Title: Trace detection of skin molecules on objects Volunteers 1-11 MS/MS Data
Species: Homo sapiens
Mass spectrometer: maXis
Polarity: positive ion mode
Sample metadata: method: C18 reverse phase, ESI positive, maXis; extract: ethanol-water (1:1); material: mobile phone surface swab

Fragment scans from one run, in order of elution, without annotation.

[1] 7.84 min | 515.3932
119.083	12
133.092	13
137.065	11
137.130	14
168.095	12
175.132	13
221.140	12
237.145	13
244.957	12
263.157	11
313.210	12
326.032	12
362.201	13
389.268	12
393.308	11
447.261	16
486.005	15
497.338	12
502.822	13
512.354	13
513.351	23
515.392	100

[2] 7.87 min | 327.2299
85.098	15
139.063	10
163.147	7
201.161	19
248.236	15
263.021	9
266.799	2
284.261	17
285.264	13
301.153	9
311.302	13
325.317	11
327.229	100

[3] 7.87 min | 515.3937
128.948	16
213.113	20
219.116	17
230.138	18
231.171	18
232.127	21
250.186	16
254.153	24
295.212	21
309.175	21
338.356	14
340.290	16
362.394	15
365.277	18
385.826	16
434.328	14
442.495	15
444.782	16
472.304	20
507.860	19
510.760	14
515.389	100

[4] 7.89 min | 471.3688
173.135	15
184.049	17
200.952	14
213.163	13
216.135	12
216.808	16
257.187	20
258.250	14
259.229	11
263.137	18
298.247	12
363.182	14
395.295	12
396.339	16
406.333	22
407.339	15
410.347	13
414.325	16
417.383	22
462.398	15
468.362	14
471.369	100

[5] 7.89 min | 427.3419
167.070	14
210.116	17
211.143	19
212.084	16
226.964	16
226.987	13
285.248	8
305.191	10
315.237	10
318.665	9
338.346	15
340.114	14
344.175	8
354.341	13
367.165	20
385.377	23
388.287	6
391.331	11
409.360	11
425.288	45
425.368	15
427.342	100

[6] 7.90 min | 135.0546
106.065	22
135.051	100

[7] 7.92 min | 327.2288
83.090	17
103.077	31
112.122	27
215.171	20
228.208	28
241.224	19
248.237	6
261.035	30
284.268	30
284.295	22
289.144	27
299.252	31
299.975	4
301.924	20
311.716	10
327.230	100

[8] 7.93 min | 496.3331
95.086	100
97.063	75
150.132	67
157.130	71
161.154	96
201.158	62
213.174	60
249.187	65
310.923	62
313.277	63
335.417	60
339.220	65
362.936	96
381.238	60
381.296	65
393.277	60
416.254	90
421.865	90
451.286	63
455.292	62
460.250	79
478.379	67

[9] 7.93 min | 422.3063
95.084	16
125.989	34
135.989	31
145.946	27
220.927	42
237.194	25
241.233	33
275.124	23
283.206	40
315.231	32
321.137	27
336.179	31
357.151	24
369.161	33
377.334	27
382.202	19
402.345	35
405.903	16
407.351	26
420.333	31
422.300	100

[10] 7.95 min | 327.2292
85.113	87
115.070	25
143.996	100
168.141	98
190.900	75
199.157	54
285.268	56
289.161	50
299.255	65
302.186	71
310.169	79
325.335	87

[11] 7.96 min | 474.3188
97.100	32
111.113	39
125.062	46
143.110	45
169.213	31
177.114	34
217.140	35
223.120	33
226.954	56
263.170	35
273.171	31
360.324	86
394.919	34
405.218	32
406.327	100
406.380	31
407.332	43
457.374	34
471.380	30
472.328	47
472.360	50
474.315	93

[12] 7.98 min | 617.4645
89.896	5
108.083	9
159.103	6
170.161	7
173.087	5
177.117	6
217.139	5
219.124	5
226.960	5
273.197	8
331.853	6
345.235	5
347.204	6
360.328	5
406.331	14
427.311	6
530.051	6
560.377	6
613.885	7
614.896	6
615.412	9
617.461	100

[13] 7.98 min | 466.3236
228.133	10
232.149	11
257.247	8
264.954	7
313.203	8
360.062	6
372.335	9
380.345	10
394.303	9
395.203	8
406.328	8
408.222	12
411.040	6
412.311	9
422.293	7
425.290	7
430.309	9
440.313	9
464.191	9
464.286	10
464.330	11
466.318	100

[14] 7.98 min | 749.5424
147.181	15
158.963	12
247.867	15
313.270	16
363.239	13
367.142	13
437.326	14
455.338	16
479.306	12
541.379	12
603.375	12
659.516	17
685.577	14
695.990	16
705.086	13
710.388	17
726.107	13
746.484	13
746.571	14
747.489	15
747.502	12
749.539	100

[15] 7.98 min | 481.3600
95.080	24
125.098	27
178.910	30
225.177	19
226.954	20
227.127	27
239.260	22
314.179	23
325.213	25
338.319	25
351.199	30
386.811	23
392.350	20
408.363	18
423.340	23
438.138	19
443.361	33
478.357	20
479.219	19
479.337	46
479.382	21
481.362	100

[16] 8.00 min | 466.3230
155.184	22
210.124	17
228.178	17
267.267	19
269.244	31
283.252	15
331.198	22
351.244	17
357.210	14
372.205	15
381.350	21
392.015	14
407.318	26
418.330	16
421.337	22
425.893	29
426.304	13
430.296	18
431.287	18
446.352	22
451.336	14
466.321	100

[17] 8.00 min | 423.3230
101.909	16
179.150	51
197.122	30
203.183	39
263.166	18
292.335	37
295.003	44
338.191	35
352.363	34
357.191	31
407.286	33
420.484	39
421.145	32
421.279	44
421.782	52
423.324	100

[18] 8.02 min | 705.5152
81.031	12
143.079	8
184.072	9
220.933	9
226.947	8
251.124	11
339.098	8
362.935	9
376.233	9
392.149	10
423.393	11
448.851	11
565.137	11
578.942	12
611.861	10
613.343	10
636.686	8
641.075	9
670.963	10
683.079	11
702.453	9
705.514	100

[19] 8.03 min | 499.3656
97.098	19
157.077	16
158.967	16
170.089	16
177.108	24
191.183	17
227.124	39
231.131	22
362.265	21
363.037	24
371.269	25
381.277	20
399.278	16
430.193	18
466.813	21
477.387	17
487.315	17
494.127	16
497.257	19
497.344	16
497.367	17
499.363	100

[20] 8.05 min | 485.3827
79.900	4
109.103	6
135.053	7
259.027	4
283.985	5
329.193	6
337.342	4
375.284	4
415.341	3
421.284	5
439.187	5
439.287	4
447.407	7
457.739	6
465.348	4
480.651	3
483.013	5
483.219	3
483.258	5
483.361	5
483.397	5
485.380	100

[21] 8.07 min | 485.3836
101.057	4
133.992	7
158.965	4
185.130	4
191.178	4
210.116	6
226.951	4
229.150	5
315.223	4
326.879	4
353.151	4
371.323	4
419.119	6
419.820	4
424.163	4
439.329	4
451.805	4
470.287	5
478.370	4
482.367	6
483.383	4
485.381	100

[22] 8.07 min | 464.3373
121.101	79
129.066	79
133.083	60
173.137	82
177.090	68
197.955	56
209.116	79
213.252	100
239.162	58
257.927	60
280.847	61
301.291	74
333.322	79
367.187	56
372.335	89
401.276	63
409.742	93
422.358	86
454.812	60
459.826	79
462.295	77
462.817	68

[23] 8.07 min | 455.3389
96.092	14
115.112	19
125.122	9
158.962	8
161.093	15
172.006	13
214.145	15
220.808	11
232.203	16
232.925	10
243.161	6
252.873	13
269.244	8
327.066	12
339.322	11
385.220	13
412.161	13
419.966	16
437.384	8
451.036	8
453.330	28
455.333	100

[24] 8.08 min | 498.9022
90.977	63
126.096	32
158.965	97
171.112	30
189.129	41
221.069	30
226.955	64
226.980	44
275.213	47
294.949	31
306.276	55
362.918	34
386.322	56
389.864	50
424.294	32
466.313	51
482.393	36
487.338	42
495.304	34
497.275	37
497.322	34
497.356	100

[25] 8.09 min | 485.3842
125.102	4
209.111	4
215.145	5
219.110	3
285.026	4
312.300	4
314.662	4
361.792	3
374.291	3
374.326	3
422.310	3
430.132	3
436.861	4
437.243	3
443.173	4
456.370	4
460.309	3
474.355	3
481.704	3
483.329	4
483.380	3
485.381	100

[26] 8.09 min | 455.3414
147.046	33
188.102	50
299.224	34
327.289	30
385.182	34
388.864	31
427.048	26
429.282	25
453.240	25
453.331	100

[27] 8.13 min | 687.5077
133.087	45
210.139	44
226.951	46
233.177	45
270.129	52
301.143	44
331.292	52
406.314	54
409.268	67
570.826	48
597.695	58
598.831	50
612.044	55
617.470	100
621.899	51
632.929	47
641.428	45
661.505	59
667.724	54
684.444	59
685.459	45
685.944	45

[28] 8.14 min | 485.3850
143.148	5
158.071	6
163.867	4
174.149	5
187.002	6
210.191	6
219.048	7
229.152	7
259.085	4
304.792	2
310.334	3
316.252	4
351.285	6
366.084	6
386.248	4
403.143	6
404.322	6
450.357	2
460.881	7
464.265	4
483.338	6
485.380	100

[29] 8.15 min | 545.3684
175.134	11
186.123	18
203.183	20
235.104	13
306.788	18
358.279	14
365.171	17
479.328	13
481.778	14
483.959	17
486.535	18
487.338	21
507.341	15
523.997	15
524.335	16
530.926	25
537.117	16
541.870	13
542.843	15
542.963	16
543.390	49
545.368	100

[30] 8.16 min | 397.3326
110.107	11
135.121	8
137.135	10
168.178	7
182.155	8
207.031	7
237.106	11
250.124	7
279.985	8
284.305	10
304.140	8
329.232	6
335.323	10
343.811	5
352.367	8
354.297	10
379.311	7
392.028	5
395.244	7
395.272	4
395.374	8
397.328	100

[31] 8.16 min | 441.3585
149.132	7
181.120	11
192.211	6
251.298	5
252.760	3
255.309	2
297.246	3
306.921	7
316.019	4
333.308	8
335.327	5
359.236	7
370.933	5
385.253	7
422.429	9
427.332	6
436.891	3
439.184	4
439.293	7
439.332	9
439.509	4
441.353	100

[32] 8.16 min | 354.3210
99.062	52
101.044	75
108.964	49
111.075	82
135.052	42
135.082	60
135.116	46
145.826	66
179.052	55
238.219	57
241.728	46
242.818	51
243.069	69
263.790	98
265.275	54
325.224	72
327.276	61
331.314	100
338.337	91
338.389	58
349.324	45
352.345	43

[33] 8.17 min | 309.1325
111.117	62
156.003	29
218.863	33
242.248	32
273.100	26
290.278	8
307.179	31
307.256	31
309.131	100

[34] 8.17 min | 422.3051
133.101	60
135.049	57
158.046	65
159.126	62
226.951	45
288.914	31
297.071	44
310.832	43
313.271	74
352.341	30
353.870	58
377.319	45
385.757	61
394.331	38
395.272	36
395.299	45
400.234	43
402.325	62
420.218	58
420.324	56
420.681	35
422.304	100

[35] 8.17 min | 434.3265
127.121	79
179.931	43
184.895	68
201.164	96
226.960	95
235.134	100
250.854	46
288.286	38
320.851	75
321.858	61
360.327	59
386.875	55
388.308	61
388.778	32
388.955	38
389.351	73
391.402	30
399.343	63
410.283	75
420.380	64
427.665	41
432.283	73

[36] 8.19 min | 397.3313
123.112	32
158.840	19
158.963	21
281.251	16
335.319	18
393.316	9
393.924	3
395.168	16
395.310	41
397.329	100

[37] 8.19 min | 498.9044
90.983	32
156.980	24
158.964	80
184.149	26
184.884	24
226.955	55
227.947	33
248.171	26
283.125	24
286.088	30
288.292	32
362.915	43
388.813	24
435.303	26
447.273	25
495.336	32
495.844	38
495.911	41
496.341	100
496.374	41
496.841	63
497.377	29

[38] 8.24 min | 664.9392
89.059	27
133.085	28
157.115	32
158.961	24
226.951	50
232.161	32
235.153	26
241.150	24
243.165	28
269.131	25
311.289	24
357.200	23
386.226	25
389.218	30
595.285	27
647.453	24
653.896	38
661.036	27
661.906	24
661.952	49
662.489	24
664.939	100

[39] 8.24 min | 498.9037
86.911	23
90.976	30
158.964	100
226.950	66
233.071	18
298.207	26
324.382	24
384.332	19
410.312	17
429.283	23
430.310	25
430.924	27
433.302	27
434.330	26
459.508	26
466.371	13
479.974	31
495.327	23
495.842	23
496.345	55
496.854	25
497.365	28

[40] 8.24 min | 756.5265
149.093	21
188.106	18
226.948	38
243.932	19
289.913	20
369.353	17
441.329	17
483.295	22
493.342	20
496.838	22
583.879	23
686.448	20
686.943	22
708.637	19
752.470	38
752.515	20
752.976	40
753.436	21
754.004	38
754.496	20
754.541	21
756.527	100

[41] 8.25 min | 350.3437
85.065	26
90.976	17
95.088	22
123.115	25
141.125	23
216.916	25
270.270	21
287.162	21
312.324	13
315.153	22
316.185	23
321.323	15
322.322	7
335.286	15
348.313	16
350.344	100

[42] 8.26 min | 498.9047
90.981	34
121.102	29
149.081	29
158.962	77
189.121	27
225.112	26
226.957	78
243.130	27
265.087	29
362.927	27
429.196	27
432.697	24
439.305	25
456.303	25
467.416	27
495.835	100
496.301	34
496.340	55
496.400	28
496.549	32
496.846	30
497.365	48

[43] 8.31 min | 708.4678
115.076	20
145.127	19
158.967	23
177.128	20
303.307	16
311.004	19
311.260	18
377.221	26
392.311	16
437.850	19
439.246	15
571.316	17
642.961	27
643.425	21
643.596	18
694.475	23
705.462	18
705.495	29
705.853	20
706.509	19
706.961	21
708.466	100

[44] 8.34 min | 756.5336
115.115	25
117.093	18
226.957	16
243.170	21
267.098	14
269.172	21
402.851	16
481.346	15
620.402	24
634.436	15
689.466	16
721.986	14
740.952	16
749.558	27
752.970	17
753.167	19
754.057	15
754.133	14
754.270	16
754.565	15
754.816	15
756.529	100

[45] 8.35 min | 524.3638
135.100	9
198.115	10
226.951	9
227.949	8
261.179	8
311.298	8
320.862	5
329.239	6
350.257	8
387.300	8
429.224	6
464.311	7
473.320	8
494.317	10
505.402	5
513.866	6
515.418	5
518.303	6
521.313	8
521.395	5
522.304	5
524.363	100

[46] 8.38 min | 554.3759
108.085	14
129.989	14
159.970	14
211.123	22
255.149	16
290.684	13
309.288	14
315.057	15
360.998	14
371.165	14
454.125	14
516.845	15
519.453	13
524.364	28
529.977	19
543.385	14
551.390	35
551.631	14
552.384	28
552.414	26
552.799	14
554.373	100

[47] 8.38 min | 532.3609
129.985	13
226.950	8
242.922	10
245.134	8
263.118	8
269.254	10
274.244	9
277.176	8
294.884	8
298.175	14
329.238	8
394.883	11
395.239	10
395.737	12
465.226	12
475.954	11
485.350	11
521.875	10
529.388	9
529.870	12
530.339	11
532.356	100

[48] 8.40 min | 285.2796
80.948	27
113.058	28
173.155	31
182.168	46
285.283	100

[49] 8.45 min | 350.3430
121.104	16
158.968	16
173.129	21
179.177	4
181.211	2
194.199	19
196.071	8
226.960	16
277.273	9
289.151	24
291.146	24
311.109	16
321.321	17
321.861	7
334.314	11
350.344	100

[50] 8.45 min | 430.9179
158.967	65
181.232	22
216.123	30
226.951	100
227.953	24
250.174	21
301.105	27
314.846	17
337.712	7
351.199	35
354.229	12
361.233	30
362.925	22
362.955	30
387.222	10
387.955	11
388.353	20
389.975	6
429.336	18

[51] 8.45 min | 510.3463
81.027	65
115.119	67
117.089	57
184.995	100
185.131	75
187.067	58
197.120	48
226.942	59
242.926	51
251.131	41
268.954	48
327.211	43
448.704	59
461.236	62
469.327	55
493.394	43
499.839	67
507.355	65
508.004	80
508.228	49
508.287	52
508.374	78

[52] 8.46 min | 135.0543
115.965	11
116.957	11
133.105	18
135.053	100

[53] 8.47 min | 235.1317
235.132	100
235.292	7

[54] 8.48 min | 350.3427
100.076	23
109.099	22
125.131	24
147.115	15
167.999	2
184.171	12
189.162	19
196.163	17
240.236	15
263.228	15
293.165	12
321.319	13
350.343	100

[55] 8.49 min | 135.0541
93.072	12
108.077	12
130.089	9
135.053	100

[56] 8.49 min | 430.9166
90.975	77
154.123	21
158.965	67
159.967	20
168.053	28
175.142	23
226.952	100
233.146	28
250.308	31
294.942	20
309.178	26
311.287	37
320.300	18
338.340	27
338.366	28
351.176	27
360.329	22
372.197	25
388.350	31
388.859	22
397.321	25
429.321	23

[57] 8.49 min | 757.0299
131.071	16
226.956	21
291.162	16
354.853	16
403.322	17
406.339	38
407.230	25
422.280	20
429.290	20
439.274	25
534.823	17
612.929	16
712.376	18
727.451	19
728.514	18
728.992	19
736.999	21
746.500	19
753.007	22
753.979	16
754.176	23
757.029	100

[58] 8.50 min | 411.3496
172.982	66
201.158	96
237.258	29
252.266	43
302.234	73
331.331	77
338.351	66
348.331	71
349.345	98
360.405	55
362.871	27
366.374	82
366.403	38
367.366	64
368.370	52
372.332	80
376.318	100
377.321	64
385.127	73
395.361	70
408.772	38
409.348	45

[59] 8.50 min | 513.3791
107.969	39
159.962	38
214.156	48
226.944	39
242.919	23
243.173	53
256.265	32
308.895	29
362.340	33
374.911	22
444.333	22
466.817	27
470.403	22
476.405	32
493.318	49
503.370	32
510.340	100
510.839	67
511.336	62
511.370	38
511.847	31
513.384	31

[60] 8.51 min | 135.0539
105.952	40
108.079	21
135.054	100

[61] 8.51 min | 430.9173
90.979	56
158.960	34
193.160	24
205.201	21
226.951	100
228.969	22
254.220	17
294.952	16
309.280	24
338.334	20
358.656	7
360.322	18
362.921	17
365.410	15
383.299	20
388.358	18
422.101	15
423.508	10
428.236	26
428.735	27
429.312	54
429.377	20

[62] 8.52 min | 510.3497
198.897	13
200.147	12
209.114	20
219.074	16
225.109	11
230.147	12
239.928	11
240.909	14
242.926	12
250.192	14
255.153	16
264.925	17
296.807	13
428.994	14
442.336	11
464.367	18
465.255	17
466.298	13
499.377	20
507.377	16
508.551	13
510.345	100

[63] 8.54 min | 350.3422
98.085	33
153.129	16
195.056	40
203.183	52
205.198	39
226.948	41
236.141	45
310.145	24
330.232	32
348.339	27
350.345	100
